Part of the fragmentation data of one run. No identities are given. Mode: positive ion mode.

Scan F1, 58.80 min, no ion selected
```text
MZ=785.0|INT=100
```

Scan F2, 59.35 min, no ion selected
```text
MZ=497.1|INT=100
```

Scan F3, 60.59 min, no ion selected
```text
MZ=911.8|INT=100
```

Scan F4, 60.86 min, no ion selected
```text
MZ=785.0|INT=100
```

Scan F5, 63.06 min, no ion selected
```text
MZ=470.3|INT=100
```

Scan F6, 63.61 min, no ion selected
```text
MZ=654.8|INT=100
MZ=1002.3|INT=100
```

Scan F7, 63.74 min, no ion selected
```text
MZ=583.9|INT=100
```

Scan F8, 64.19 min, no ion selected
```text
MZ=713.5|INT=100
```

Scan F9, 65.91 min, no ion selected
```text
MZ=454.2|INT=100
```

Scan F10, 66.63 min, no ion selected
```text
MZ=787.0|INT=100
```

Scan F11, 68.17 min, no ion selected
```text
MZ=664.5|INT=100
```

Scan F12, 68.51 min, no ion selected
```text
MZ=400.5|INT=100
```

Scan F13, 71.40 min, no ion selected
```text
MZ=453.3|INT=100
```

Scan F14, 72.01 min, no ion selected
```text
MZ=600.0|INT=100
```

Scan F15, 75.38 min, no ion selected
```text
MZ=454.0|INT=100
```

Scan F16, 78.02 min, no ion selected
```text
MZ=410.7|INT=100
```

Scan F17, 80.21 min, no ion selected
```text
MZ=411.0|INT=100
```

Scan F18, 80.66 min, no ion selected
```text
MZ=882.4|INT=100
```

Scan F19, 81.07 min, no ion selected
```text
MZ=591.2|INT=100
```

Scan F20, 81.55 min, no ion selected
```text
MZ=520.1|INT=100
```

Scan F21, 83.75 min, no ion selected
```text
MZ=422.8|INT=100
```

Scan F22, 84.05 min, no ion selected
```text
MZ=1041.9|INT=100
```

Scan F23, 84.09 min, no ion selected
```text
MZ=526.6|INT=100
```

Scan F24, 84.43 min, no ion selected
```text
MZ=630.7|INT=100
```

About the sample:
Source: Homo sapiens
Acquired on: ABI Sciex 4000 QTrap
Study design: Lipidomics of fibroblasts defective in peroxisome division factors (DLP1, NME3, Pex11β) compared with controls. Mouse embryonic fibroblasts from Drp1- and Pex11β-knockout mice are compared with wild type. Phospholipid composition was measured by targeted LC-MS/MS.
Sample: method: reversed phase, PE detection; material: cultured human fibroblasts; chromatography: Reversed phase; Aquity BEH C18 (150 × 1.0 mm, 1.7 μm)
Study: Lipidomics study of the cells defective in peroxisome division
